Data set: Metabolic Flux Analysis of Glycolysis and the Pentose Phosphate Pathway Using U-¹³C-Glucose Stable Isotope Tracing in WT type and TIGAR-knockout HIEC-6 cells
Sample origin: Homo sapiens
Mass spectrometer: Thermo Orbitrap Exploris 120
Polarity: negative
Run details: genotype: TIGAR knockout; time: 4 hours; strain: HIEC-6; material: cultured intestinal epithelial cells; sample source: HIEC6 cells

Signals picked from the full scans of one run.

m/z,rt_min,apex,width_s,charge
271.2867,0.39,9.6e5,3,-
794.5333,0.39,7.3e5,4,1
200.0120,0.39,4.0e5,1,-
802.5602,0.39,3.9e5,3,-
836.5444,0.39,2.4e5,4,-
606.8974,0.39,2.4e5,2,-
129.0558,0.39,2.4e5,5,-
266.2611,0.39,2.3e5,2,-
284.2599,0.39,2.2e5,1,-
627.4136,0.39,2.1e5,2,-
694.4814,0.39,1.8e5,3,-
255.5096,0.39,1.8e5,2,-
840.5762,0.39,1.7e6,4,1
269.2710,0.39,9.9e5,3,-
804.5761,0.39,6.2e5,4,-
774.5442,0.39,6.1e5,3,1
793.5707,0.39,6.0e5,4,1
422.3276,0.39,5.2e5,4,-
796.5490,0.39,4.4e5,4,1
239.2016,0.39,4.3e5,3,-
763.5318,0.39,3.6e5,4,-
847.6180,0.39,3.6e5,3,-
355.1582,0.39,3.3e5,4,-
193.0870,0.39,3.3e5,3,-
748.5495,0.39,3.2e5,2,-
862.5602,0.39,3.0e5,4,1
358.2421,0.39,2.5e5,2,-
746.5130,0.40,1.4e6,4,1
748.5286,0.40,1.3e6,4,1
788.5447,0.40,1.2e6,4,1
838.5604,0.40,9.6e5,4,-
722.5127,0.40,8.5e5,3,-
814.5602,0.40,8.4e5,4,-
277.2173,0.40,8.3e5,3,-
764.5235,0.40,8.1e5,4,1
722.5342,0.40,7.4e5,4,-
768.5184,0.40,6.9e5,4,1
821.6012,0.40,6.6e5,4,-
766.5393,0.40,5.2e5,4,-
357.1495,0.40,4.8e5,4,-
299.0264,0.40,4.4e5,3,-
419.2390,0.40,3.9e5,2,-
720.5183,0.40,3.9e5,3,-
411.2389,0.40,3.8e5,4,-
152.0353,0.40,3.7e5,1,-
149.0096,0.40,3.6e5,3,-
692.4661,0.40,3.0e5,2,-
237.2352,0.40,2.9e5,2,-
250.1529,0.40,2.2e5,2,-
263.2509,0.40,2.2e5,2,-
718.4812,0.40,2.0e5,3,-
804.6119,0.40,1.9e5,3,-
385.2362,0.40,1.7e5,3,-
365.1393,0.40,1.4e6,3,-
356.2627,0.40,1.0e6,3,1
788.5232,0.40,9.5e5,4,1
762.5076,0.40,6.4e5,3,1
149.0608,0.40,5.5e5,4,-
165.0409,0.40,5.0e5,2,-
786.5288,0.40,2.7e5,4,-
309.1530,0.40,2.3e5,2,-
87.8406,0.40,1.8e5,2,-
254.9580,0.40,1.7e5,2,-
354.2472,0.41,1.5e6,3,1
251.2017,0.41,1.1e6,3,-
309.2048,0.41,5.1e5,3,-
720.4973,0.41,5.0e5,4,1
556.2683,0.41,3.6e5,2,-
812.5443,0.41,3.5e5,4,-
323.1688,0.41,2.5e5,2,-
283.2532,0.41,2.5e5,3,-
697.3918,0.41,2.4e5,3,-
738.5072,0.41,2.1e5,3,-
335.2209,0.41,2.0e5,4,-
388.2527,0.41,1.9e5,3,-
716.5235,0.41,1.9e5,3,-
773.5496,0.41,1.6e5,2,-
225.1860,0.41,9.8e5,2,-
283.1105,0.41,6.0e5,2,-
764.5438,0.41,5.8e5,4,1
664.4346,0.41,5.3e5,4,1
319.2279,0.41,4.3e5,3,-
723.5373,0.41,3.4e5,4,-
85.0043,0.41,3.2e5,12,-
445.1868,0.41,2.5e5,3,-
283.2279,0.41,2.4e5,5,-
822.6048,0.41,1.7e5,2,-
213.1860,0.42,1.7e6,2,1
328.2315,0.42,1.6e6,4,1
299.2592,0.42,1.2e6,4,-
690.4503,0.42,9.3e5,4,1
249.1860,0.42,8.8e5,2,-
762.5289,0.42,5.8e5,4,-
239.2420,0.42,3.6e5,3,-
293.2123,0.42,3.1e5,3,-
349.1445,0.42,1.8e5,2,-
269.2123,0.42,1.8e6,3,1
195.1390,0.42,1.7e6,2,1
135.0451,0.42,1.2e6,1,-
239.1289,0.42,1.1e6,2,-
295.2279,0.42,7.6e5,4,1
151.0401,0.42,5.1e5,1,-
366.1428,0.42,4.1e5,3,-
277.1809,0.42,2.9e5,5,-
197.0204,0.42,2.7e5,1,-
257.1395,0.42,1.6e5,2,-
168.9894,0.43,7.3e5,8,-
144.0455,0.43,6.6e5,1,-
255.2260,0.43,5.8e5,1,-
248.9733,0.43,5.4e5,3,-
314.2160,0.43,3.9e5,3,1
317.2123,0.43,2.3e5,4,-
736.5125,0.43,2.1e5,1,-
93.0206,0.43,1.8e5,3,-
321.2437,0.43,1.8e5,1,-
156.9446,0.43,1.7e5,28,-
138.0197,0.43,1.3e6,1,-
207.1390,0.43,4.1e5,3,-
211.1704,0.43,1.7e5,2,-
285.2436,0.43,2.2e5,4,-
235.1703,0.43,1.8e5,2,-
281.1734,0.43,1.6e5,2,-
283.2560,0.44,4.2e5,1,-
197.1547,0.44,3.6e5,9,-
255.1967,0.44,2.4e5,3,-
185.1547,0.44,1.4e6,2,1
225.0720,0.44,4.8e5,2,-
271.2279,0.45,1.4e6,4,1
759.5658,0.45,8.4e5,5,-
608.3570,0.45,2.4e5,5,1
263.1653,0.45,2.1e5,2,-
241.1810,0.45,1.7e5,3,-
194.9058,0.45,6.3e5,3,-
369.0564,0.45,5.0e5,2,1
311.2229,0.45,2.3e5,4,1
761.5817,0.46,1.0e6,5,1
230.9969,0.46,8.3e5,1,1
277.1446,0.46,7.1e5,2,1
630.3414,0.46,4.0e5,4,1
760.5692,0.46,3.5e5,5,-
84.9907,0.46,2.7e5,1,-
353.0489,0.47,1.3e6,2,1
313.2385,0.47,2.4e5,7,-
183.0047,0.47,1.2e6,1,-
251.1653,0.47,8.1e5,2,1
241.0731,0.47,7.0e5,2,1
733.5503,0.47,5.7e5,5,1
201.0227,0.47,2.4e5,2,-
87.0034,0.47,2.1e5,1,-
315.2541,0.47,1.8e5,4,-
183.1390,0.47,1.7e5,5,-
160.9359,0.48,1.7e6,1,-
273.1272,0.48,6.9e5,5,2
236.0963,0.48,2.0e5,2,-
227.1653,0.48,1.8e5,3,-
582.3419,0.48,1.6e5,7,1
118.9926,0.48,1.6e6,1,-
194.9058,0.48,9.9e5,2,-
162.9824,0.48,4.7e5,1,-
163.8403,0.48,3.8e5,5,-
236.1054,0.48,9.8e5,3,1
142.9249,0.48,4.5e5,7,-
165.8373,0.48,3.3e5,6,-
295.1340,0.48,1.8e5,4,-
221.1547,0.49,5.5e5,3,1
556.3050,0.49,1.8e5,4,-
225.0076,0.49,2.7e5,2,-
243.1966,0.49,1.6e5,5,-
141.0170,0.50,8.8e5,2,-
98.9491,0.50,2.9e5,1,-
472.2188,0.50,2.1e5,4,-
194.9058,0.50,9.9e5,2,-
239.1263,0.50,5.7e5,2,1
99.0088,0.50,2.5e5,3,-
628.1985,0.50,2.4e5,5,-
554.2893,0.51,1.0e6,6,1
414.2134,0.51,7.5e5,3,1
168.9894,0.51,6.2e5,28,-
159.0563,0.51,4.0e5,1,-
213.1496,0.51,3.1e5,2,-
909.5500,0.51,1.9e5,5,1
888.5575,0.51,1.8e5,5,1
159.9392,0.52,6.8e5,36,-
834.5293,0.52,5.1e5,5,1
172.0404,0.52,3.4e5,1,-
506.2889,0.52,4.7e5,6,-
608.3935,0.52,2.2e5,4,-
640.2927,0.52,2.0e5,4,1
141.0169,0.53,8.9e5,1,-
886.5512,0.53,8.9e5,5,1
269.1395,0.53,4.3e5,4,1
629.3657,0.53,3.1e5,4,-
530.2785,0.53,2.0e5,5,-
480.2733,0.53,3.8e5,4,1
509.3445,0.53,2.6e5,3,-
664.3813,0.53,2.4e5,4,1
883.5342,0.53,1.4e6,5,1
270.2075,0.53,3.8e5,2,-
509.2885,0.53,3.5e5,4,1
225.1496,0.53,2.3e5,3,-
203.0020,0.53,1.7e5,1,-
136.8917,0.54,1.6e6,5,-
526.2576,0.54,8.2e5,4,-
565.3624,0.54,3.5e5,4,1
161.9356,0.54,2.6e5,28,-
226.0179,0.54,2.3e5,1,-
273.1343,0.54,2.0e5,3,-
387.2541,0.54,1.7e5,2,-
626.3463,0.54,9.4e5,4,1
297.1344,0.54,9.3e5,2,1
628.3623,0.54,8.0e5,4,-
329.2334,0.54,6.3e5,2,1
563.3467,0.54,3.8e5,3,1
199.1340,0.54,3.2e5,2,-
558.3337,0.54,2.6e5,4,-
538.3513,0.54,2.5e5,4,1
129.0557,0.54,2.3e5,2,-
662.3653,0.54,2.3e5,4,1
556.3170,0.54,2.3e5,4,-
638.2766,0.54,2.2e5,4,-
786.5290,0.54,2.0e5,5,-
285.2072,0.54,1.6e5,4,-
885.5501,0.55,1.4e6,5,-
602.3464,0.55,1.4e6,4,1
506.3252,0.55,1.0e6,3,1
508.3409,0.55,9.0e5,4,-
568.3622,0.55,7.5e5,3,1
555.2726,0.55,7.4e5,4,1
578.3464,0.55,6.9e5,2,1
566.3463,0.55,3.9e5,2,1
600.3308,0.55,3.8e5,2,1
530.3013,0.55,3.6e5,3,1
215.1652,0.55,2.8e5,1,-
566.3829,0.55,2.3e5,3,1
557.3201,0.55,1.8e5,3,-
583.3603,0.55,1.8e5,4,1
857.5185,0.55,1.8e5,4,-
335.1477,0.55,1.7e5,2,-
552.3308,0.55,1.7e6,2,1
464.3146,0.55,1.2e6,2,1
462.2991,0.55,1.0e6,2,1
604.3626,0.55,6.3e5,4,1
537.3311,0.55,5.0e5,2,1
540.3307,0.55,5.0e5,2,1
612.2611,0.55,3.6e5,2,1
540.3672,0.55,3.0e5,2,1
636.3495,0.55,3.0e5,4,1
256.1918,0.55,2.8e5,1,-
527.2610,0.55,2.5e5,5,-
353.0697,0.55,2.4e5,1,-
450.2991,0.55,2.3e5,2,-
409.2361,0.55,2.2e5,2,-
287.2228,0.55,2.0e5,2,-
258.9722,0.55,1.7e5,1,-
436.2833,0.56,1.7e6,2,1
526.2943,0.56,1.3e6,2,1
401.0878,0.56,6.6e5,1,1
526.3143,0.56,6.1e5,2,1
277.0176,0.56,4.5e5,1,-
94.0298,0.56,4.5e5,1,-
502.2941,0.56,3.0e5,2,1
295.1552,0.56,2.9e5,1,-
365.1176,0.56,2.6e5,1,-
149.0608,0.56,2.2e5,1,-
177.0921,0.56,2.1e5,1,-
185.1183,0.56,1.8e5,2,-
600.2035,0.56,1.7e5,1,-
578.2193,0.56,1.6e5,1,-
267.1602,0.56,1.6e5,1,-
498.2628,0.56,8.6e5,2,1
452.2783,0.56,6.9e5,2,1
285.1262,0.56,5.9e5,2,1
134.0472,0.56,5.2e5,1,-
172.9914,0.56,4.4e5,1,-
450.2627,0.56,2.6e5,2,1
270.1170,0.56,2.3e5,1,-
476.2783,0.56,2.2e5,1,-
349.1059,0.56,2.1e5,1,-
221.0820,0.56,1.8e5,2,-
181.0507,0.56,1.8e5,1,-
296.0823,0.56,1.6e5,1,-
329.1905,0.57,1.4e6,2,1
112.9856,0.57,2.7e5,1,-
342.1014,0.57,2.1e5,2,-
498.2895,0.57,8.5e5,2,1
380.2207,0.57,2.1e5,3,-
192.0488,0.58,5.4e5,2,1
389.0268,0.58,2.4e5,2,-
289.1017,0.58,2.1e5,2,-
74.0070,0.58,1.6e5,2,-
112.9856,0.58,8.1e5,1,-
433.0167,0.58,3.5e5,2,1
136.8917,0.59,1.2e6,4,-
141.0169,0.59,1.0e6,15,-
158.9393,0.59,1.8e6,2,-
163.8403,0.59,4.6e5,2,-
112.9856,0.60,1.5e6,2,1
135.8948,0.60,4.4e5,3,-
161.9136,0.60,2.5e5,3,-
188.9863,0.60,1.7e5,2,-
236.9528,0.61,1.7e5,18,-
165.8373,0.62,6.2e5,4,-
192.9114,0.62,1.7e5,18,-
144.8664,0.63,2.5e5,4,-
163.8403,0.63,6.9e5,3,-
135.8948,0.63,4.4e5,2,-
195.9058,0.63,3.9e5,60,-
136.8917,0.64,1.3e6,1,-
117.9287,0.64,1.2e6,8,-
172.9579,0.64,1.7e5,23,-
118.9269,0.65,3.1e5,4,-
161.9136,0.65,2.7e5,4,-
165.8373,0.65,7.1e5,1,-
160.9356,0.66,1.5e6,2,-
135.8948,0.66,4.4e5,1,-
114.9493,0.66,3.4e5,3,-
144.8664,0.66,2.9e5,2,-
132.9002,0.66,2.3e5,10,-
160.9355,0.67,1.5e6,1,-
238.9128,0.67,5.2e5,52,-
146.9660,0.68,2.5e5,7,-
146.8634,0.68,2.2e5,30,-
160.9357,0.68,1.4e6,1,-
165.8373,0.69,7.7e5,3,-
163.8403,0.69,7.6e5,4,-
235.9736,0.70,1.8e6,10,-
160.9357,0.70,1.5e6,1,-
304.9791,0.70,3.7e5,59,-
114.9493,0.70,3.0e5,1,-
160.9357,0.72,1.4e6,1,-
118.9269,0.72,2.8e5,2,-
146.9660,0.72,2.6e5,3,-
136.8917,0.72,1.3e6,6,-
165.8373,0.72,8.7e5,3,-
163.8403,0.72,8.2e5,3,-
190.8593,0.72,2.6e5,30,-
167.8344,0.72,2.5e5,42,-
158.9393,0.73,1.8e6,1,-
117.9287,0.74,1.1e6,3,-
114.9493,0.74,3.0e5,2,-
207.0121,0.74,1.9e5,7,-
144.8664,0.75,3.1e5,25,-
114.9493,0.76,3.0e5,2,-
192.8563,0.76,1.7e5,12,-
160.9356,0.77,1.4e6,2,-
165.8373,0.77,7.8e5,6,-
118.9269,0.77,2.8e5,3,-
129.0557,0.77,4.9e5,1,-
115.0765,0.77,2.0e5,2,-
163.8403,0.78,7.6e5,4,-
115.0765,0.79,2.4e5,3,-
158.9391,0.80,1.8e6,5,-
135.8948,0.80,4.7e5,2,-
101.0608,0.80,2.9e5,6,-
160.9356,0.81,1.3e6,2,1
135.8948,0.81,4.6e5,1,-
146.9660,0.81,2.8e5,5,-
158.9393,0.82,1.6e6,2,-
114.9493,0.83,2.7e5,3,-
117.9287,0.84,1.1e6,5,-
118.9269,0.85,2.8e5,5,-
163.8403,0.85,6.9e5,7,-
165.8373,0.85,6.3e5,6,-
371.0594,0.85,2.9e5,9,1
235.9736,0.86,1.5e6,1,-
129.0557,0.86,1.3e6,3,1
135.8948,0.86,4.2e5,4,-
233.8973,0.87,1.4e6,2,1
157.9009,0.87,1.0e6,2,-
188.8437,0.87,5.2e5,2,-
303.9392,0.87,2.9e5,2,-
213.8656,0.87,2.8e5,2,-
167.8726,0.87,2.1e5,2,-
174.8840,0.87,2.0e5,1,-
132.9002,0.87,1.9e5,3,-
189.9075,0.87,1.9e5,1,-
186.8466,0.88,7.5e5,2,-
235.9736,0.89,1.6e6,2,-
136.8917,0.89,1.1e6,5,-
165.0782,0.89,1.9e5,5,1
135.8948,0.90,4.1e5,11,-
129.0557,0.91,9.9e5,3,-
114.9493,0.92,2.3e5,1,-
166.0509,0.93,4.2e5,1,-
117.9287,0.93,1.0e6,4,-
160.9355,0.94,1.4e6,7,-
119.9470,0.94,2.3e5,16,-
235.9737,0.94,1.7e6,4,-
118.9269,0.95,2.8e5,3,-
234.9758,0.96,1.1e6,21,-
136.8917,0.96,1.1e6,1,-
166.0510,0.96,9.4e5,3,1
163.8403,0.96,5.8e5,4,-
122.0612,0.96,2.6e5,4,-
159.9392,0.96,5.4e5,30,-
168.9896,0.96,4.9e5,2,-
267.9919,0.96,4.3e5,5,-
138.0561,0.96,2.1e5,4,-
249.9813,0.97,2.7e5,5,1
160.9355,0.98,1.3e6,3,-
